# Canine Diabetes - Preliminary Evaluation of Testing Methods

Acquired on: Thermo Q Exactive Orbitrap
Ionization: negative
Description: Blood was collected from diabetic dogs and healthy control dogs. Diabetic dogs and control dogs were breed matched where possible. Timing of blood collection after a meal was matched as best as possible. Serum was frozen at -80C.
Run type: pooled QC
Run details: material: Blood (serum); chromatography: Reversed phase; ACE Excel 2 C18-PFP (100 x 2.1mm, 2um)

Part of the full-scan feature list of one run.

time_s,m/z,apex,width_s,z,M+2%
633,168.030,6.3e5,8,1,-
633,173.118,2.3e5,3,1,-
633,310.164,2.1e5,2,1,-
633,299.150,1.4e5,2,1,-
634,310.931,1.1e5,15,-,-
635,102.957,4.8e5,25,-,-
635,113.989,1.8e5,130,-,-
635,185.118,1.1e5,3,1,-
635,273.134,1.1e5,2,-,-
636,449.276,5.9e5,2,1,6
636,439.247,2.1e5,2,1,30
636,236.129,1.4e5,2,1,-
636,183.102,1.8e5,4,1,-
636,287.150,4.0e5,2,1,-
636,241.144,2.4e5,2,1,-
636,624.339,1.5e5,2,1,8
636,359.206,1.3e5,4,1,-
636,339.142,1.1e5,2,1,-
637,104.954,1.8e5,25,-,-
637,157.087,1.8e5,8,-,-
637,268.192,1.0e5,2,1,-
638,431.228,2.6e5,2,1,4
638,345.155,1.9e5,2,1,-
638,169.087,1.5e5,3,-,-
638,516.294,1.2e5,2,1,-
639,146.923,1.6e5,16,-,-
639,236.129,1.6e5,2,1,-
639,259.191,1.0e5,2,1,-
640,199.097,2.4e5,3,1,-
640,381.153,1.7e5,2,1,-
640,498.290,4.6e5,4,1,8
640,140.986,1.4e5,42,-,-
640,192.929,1.4e5,40,-,-
640,257.112,1.3e5,2,1,-
641,254.093,6.3e5,2,1,-
641,182.118,2.3e5,2,1,-
641,119.947,1.3e5,17,-,-
642,145.052,3.8e5,4,-,-
642,130.041,2.3e5,14,-,-
642,120.057,2.0e5,22,-,-
